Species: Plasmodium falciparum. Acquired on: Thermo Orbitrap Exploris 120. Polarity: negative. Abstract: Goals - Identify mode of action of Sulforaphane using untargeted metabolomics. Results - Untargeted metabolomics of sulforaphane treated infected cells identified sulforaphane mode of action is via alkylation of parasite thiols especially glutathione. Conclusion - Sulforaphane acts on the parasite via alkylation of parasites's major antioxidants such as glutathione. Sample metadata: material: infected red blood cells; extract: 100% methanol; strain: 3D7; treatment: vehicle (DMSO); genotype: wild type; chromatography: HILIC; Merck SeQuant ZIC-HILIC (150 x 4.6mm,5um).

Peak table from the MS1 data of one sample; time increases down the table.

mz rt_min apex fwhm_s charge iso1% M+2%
480.077 11.57 8.0e4 8 - - -
188.056 11.57 7.3e4 11 - - -
309.032 11.57 7.3e4 9 - - -
381.085 11.57 6.5e4 12 - - -
75.009 11.59 6.4e5 38 - - -
339.015 11.59 4.7e5 10 - - -
584.367 11.59 3.9e5 9 1 28 -
810.535 11.59 3.6e5 10 1 42 -
136.863 11.59 3.0e5 10 - - -
168.836 11.59 2.8e5 22 - - -
116.035 11.59 2.5e5 36 - - -
416.058 11.59 2.2e5 7 - - -
82.954 11.59 1.6e5 8 - - -
201.077 11.59 1.6e5 29 - - -
285.271 11.59 1.3e5 34 - - -
174.829 11.59 1.2e5 8 - - -
548.124 11.59 1.1e5 11 - - -
414.042 11.59 1.1e5 9 - - -
199.134 11.59 9.5e4 75 - - -
485.190 11.59 8.6e4 12 - - -
133.051 11.59 8.0e4 18 - - -
189.976 11.59 7.3e4 9 - - -
241.181 11.59 7.2e4 28 - - -
113.061 11.59 6.4e4 5 - - -
187.098 11.61 5.7e5 31 - - -
189.989 11.61 4.1e5 13 - - -
191.020 11.61 4.1e5 37 - - -
132.034 11.61 2.2e5 14 - - -
318.997 11.61 1.5e5 12 - - -
457.248 11.61 1.5e5 29 - - -
247.039 11.61 1.5e5 14 - - -
122.025 11.61 1.3e5 46 - - -
132.036 11.61 1.3e5 7 - - -
185.118 11.61 1.2e5 35 - - -
227.093 11.61 1.2e5 35 - - -
172.832 11.61 1.0e5 6 - - -
221.067 11.61 9.0e4 20 - - -
214.036 11.62 5.0e5 10 - - -
132.900 11.62 4.0e5 5 - - -
137.892 11.62 3.5e5 6 - - -
179.842 11.62 3.3e5 5 - - -
177.845 11.62 2.7e5 7 - - -
337.000 11.62 2.2e5 9 - - -
184.061 11.62 1.9e5 11 - - -
404.998 11.62 1.6e5 10 - - -
181.839 11.62 1.1e5 9 - - -
158.082 11.62 1.0e5 27 - - -
229.072 11.62 1.0e5 35 - - -
91.030 11.62 7.6e4 9 - - -
113.024 11.64 2.6e5 19 - - -
258.038 11.64 2.2e5 11 - - -
115.040 11.64 1.7e5 50 - - -
198.077 11.64 1.7e5 24 - - -
380.014 11.64 1.6e5 21 - - -
185.082 11.64 1.5e5 36 - - -
211.971 11.64 1.3e5 11 - - -
502.060 11.64 1.2e5 7 - - -
477.075 11.64 1.2e5 13 - - -
234.062 11.64 1.2e5 6 - - -
382.011 11.64 1.1e5 17 - - -
521.068 11.64 1.1e5 7 - - -
487.336 11.64 1.1e5 15 - - -
259.057 11.64 8.9e4 9 - - -
156.067 11.64 8.3e4 20 - - -
233.067 11.64 7.8e4 8 - - -
213.186 11.64 7.5e4 36 - - -
241.108 11.64 6.7e4 7 - - -
269.212 11.65 4.1e5 62 1 22 -
487.329 11.65 2.9e5 24 - - -
177.040 11.65 2.7e5 27 - - -
255.072 11.65 2.2e5 7 - - -
271.228 11.65 1.6e5 43 - - -
316.981 11.65 1.0e5 9 - - -
74.962 11.65 8.9e4 7 - - -
166.023 11.65 8.9e4 35 - - -
634.126 11.65 8.3e4 7 - - -
183.103 11.65 6.6e4 36 - - -
202.036 11.67 3.5e5 8 - - -
168.991 11.67 2.6e5 9 - - -
172.830 11.67 2.2e5 24 - - -
159.030 11.67 1.3e5 21 - - -
384.103 11.67 1.2e5 7 - - -
311.110 11.67 1.0e5 11 - - -
357.141 11.67 9.7e4 24 - - -
111.000 11.67 6.4e4 15 - - -
241.144 11.67 6.4e4 6 - - -
189.040 11.68 2.8e5 28 - - -
170.082 11.68 2.2e5 45 - - -
173.829 11.68 1.5e5 26 - - -
241.089 11.68 1.1e5 14 - - -
505.166 11.68 7.2e4 13 - - -
184.025 11.68 6.8e4 5 - - -
492.312 11.68 6.6e4 10 - - -
171.832 11.70 3.8e5 19 - - -
214.048 11.70 3.5e5 10 - - -
287.042 11.70 2.7e5 7 - - -
171.066 11.70 1.9e5 44 - - -
199.098 11.70 1.3e5 33 - - -
327.181 11.70 9.5e4 35 - - -
110.025 11.70 9.4e4 34 - - -
